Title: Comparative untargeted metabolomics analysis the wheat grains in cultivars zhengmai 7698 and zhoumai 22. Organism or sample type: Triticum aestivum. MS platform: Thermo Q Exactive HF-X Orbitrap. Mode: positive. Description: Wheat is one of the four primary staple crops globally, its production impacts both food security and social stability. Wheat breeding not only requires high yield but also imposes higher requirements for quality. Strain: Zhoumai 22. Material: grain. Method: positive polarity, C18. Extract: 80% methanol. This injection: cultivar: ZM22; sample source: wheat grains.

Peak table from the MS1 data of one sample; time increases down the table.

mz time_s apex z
210.1853 563 3.1e7 -
531.2694 564 1.1e8 1
364.2157 564 2.0e8 -
553.2513 564 7.7e7 1
370.2330 564 5.5e7 1
339.2503 564 3.3e7 1
290.2453 566 9.6e7 1
268.2635 566 8.7e7 1
457.2325 566 3.5e7 -
799.5327 569 3.6e7 1
377.2656 569 8.2e9 1
782.5686 569 4.2e8 1
784.5839 569 3.2e8 1
337.2735 569 2.2e8 1
355.2841 569 2.2e8 1
439.2366 569 8.3e7 1
374.2578 569 6.3e7 2
760.5843 569 6.1e7 1
372.3106 569 4.6e7 1
677.4728 569 3.5e7 1
551.3959 569 3.1e7 2
323.1956 570 2.3e8 1
445.2534 570 7.2e7 1
301.2139 570 4.0e7 -
317.1789 570 3.6e7 1
804.5507 572 3.4e8 1
322.2714 572 3.3e7 1
502.2901 573 3.1e7 1
116.9861 574 3.8e7 -
872.5382 575 3.1e7 1
544.3371 575 9.9e7 1
541.3344 575 8.5e7 1
522.3552 575 5.9e7 1
518.3211 576 2.4e9 1
459.2479 576 1.9e8 1
586.3090 576 1.5e8 1
1013.6537 576 5.0e7 1
267.6470 576 4.0e7 2
515.3133 577 4.1e7 2
580.2919 577 3.7e7 1
496.3391 577 1.9e9 1
395.2750 577 3.8e7 2
991.6719 578 8.6e7 1
1277.9016 579 3.7e7 1
372.2420 579 3.5e7 1
257.2602 579 3.3e7 -
256.2632 579 1.0e10 1
278.2452 579 5.5e9 1
533.5013 579 4.4e8 1
511.5195 579 4.1e8 1
340.2159 579 8.4e7 1
116.9861 584 4.0e7 -
617.5137 585 4.7e7 1
963.6010 586 4.4e8 1
348.2872 586 1.2e8 1
226.9515 586 4.3e7 -
415.2365 588 4.8e7 1
421.2535 588 4.7e7 1
313.2736 589 1.3e8 1
331.2842 589 4.8e7 1
353.2657 589 3.9e9 1
466.3912 589 3.0e7 2
634.5379 590 1.1e8 1
282.2644 590 1.0e8 1
282.3027 590 6.7e7 -
304.2875 590 5.3e7 -
282.3129 590 3.5e7 -
522.3554 591 4.6e8 1
212.2010 591 1.2e8 1
544.3373 591 1.1e8 1
184.1698 591 8.5e7 1
156.1384 591 5.5e7 -
142.1227 591 5.1e7 1
135.1169 591 5.1e7 1
240.2686 591 4.2e7 -
563.5505 591 3.7e9 1
585.5327 591 5.6e8 1
170.1540 591 7.1e7 -
583.0260 591 5.6e7 2
128.1071 591 4.9e7 -
114.0916 591 3.3e7 -
177.1639 591 2.9e7 1
198.1854 592 1.1e8 -
441.8885 592 5.4e7 2
149.1326 592 4.9e7 -
163.1481 592 4.0e7 -
282.2789 592 1.8e10 1
265.2525 592 9.4e8 1
247.2421 592 4.8e8 -
240.2323 592 9.3e7 1
121.1014 592 3.4e7 -
226.2166 592 1.3e8 1
304.2814 593 1.5e8 1
582.5244 593 7.9e7 -
304.2343 593 7.8e7 -
304.2936 593 4.6e7 1
248.2455 593 8.9e7 -
282.2604 594 1.6e8 1
128.1071 594 3.4e7 -
304.2608 594 1.4e10 1
301.2526 594 4.5e7 1
282.2357 595 4.3e7 -
282.2399 595 7.0e7 -
282.2501 595 4.4e7 -
282.1886 595 3.4e7 1
282.2296 595 3.1e7 -
507.2694 596 7.1e7 1
282.3644 596 3.5e7 -
647.5036 596 3.0e7 -
306.2677 596 3.0e8 1
282.2974 596 9.8e7 1
372.2486 596 5.1e7 -
529.2512 596 4.4e7 -
135.1169 596 3.4e7 -
128.1071 596 3.3e7 -
397.2924 597 5.8e7 1
366.2315 597 1.3e8 1
282.3128 597 6.0e7 -
304.2287 598 4.7e7 -
600.4660 600 6.0e7 1
319.1945 601 1.1e8 1
303.2297 601 3.3e7 -
599.4345 602 5.3e7 1
325.2111 602 1.1e9 1
351.2206 602 1.3e8 1
627.4335 602 1.1e8 1
465.2977 602 4.0e7 1
379.2814 603 1.4e9 1
804.5511 603 1.2e8 1
806.5662 603 1.1e8 1
777.5488 603 4.5e7 -
302.2456 603 3.4e7 -
339.2895 603 3.1e7 1
531.2611 603 3.0e7 1
393.1987 605 6.9e7 1
270.2792 605 7.9e7 1
292.2612 605 7.8e7 1
461.1864 605 4.4e7 1
559.5170 610 3.9e8 1
537.5354 610 6.0e7 -
330.2765 611 2.8e8 1
308.2947 611 6.2e7 1
323.2555 612 1.7e8 1
599.4282 615 1.1e8 1
367.2818 616 8.9e7 1
116.9861 616 3.7e7 -
318.2767 617 8.5e7 1
296.2949 617 3.9e7 1
523.3606 621 4.2e7 1
615.4953 623 1.5e9 1
786.6001 623 4.7e8 1
808.5819 623 3.4e8 1
575.5034 623 1.5e8 1
369.1987 623 7.7e7 1
359.2467 623 7.0e7 1
327.2205 623 6.5e7 1
758.5693 623 5.2e7 1
643.5271 623 5.1e7 1
437.1859 623 4.4e7 1
780.5512 623 4.3e7 1
301.2113 623 2.6e8 1
579.4336 623 4.7e7 1
738.5040 625 5.9e7 1
449.3387 627 2.0e8 1
871.5845 627 7.9e7 1
447.2864 628 2.2e9 1
425.3048 628 2.3e8 1
427.3570 628 9.5e7 1
167.0704 628 3.1e7 1
760.4862 630 3.8e7 1
445.2713 630 4.5e7 1
465.3339 631 4.2e7 1
284.2946 632 2.8e9 1
306.2765 632 2.5e9 1
567.5822 632 9.5e7 1
341.3051 632 3.1e7 1
589.5641 632 1.4e8 1
437.2044 633 3.4e7 1
413.2658 636 3.2e8 1
524.3709 636 9.1e7 1
546.3528 636 8.3e7 1
327.2267 636 4.0e8 1
395.2143 636 6.7e7 1
353.2361 636 6.6e7 1
631.4651 636 4.6e7 1
463.2016 636 4.5e7 1
435.3596 637 4.4e7 1
591.4957 639 5.6e7 1
935.7306 639 3.6e7 -
341.3050 640 1.5e8 1
359.3153 640 7.6e7 1
739.6057 640 4.3e7 1
443.2681 640 3.9e7 1
381.2970 641 4.8e9 1
393.2971 641 5.3e8 1
449.2851 641 6.2e7 1
413.3777 641 4.2e7 1
690.6003 641 8.9e7 1
310.3101 642 3.8e9 1
619.6131 642 4.9e8 1
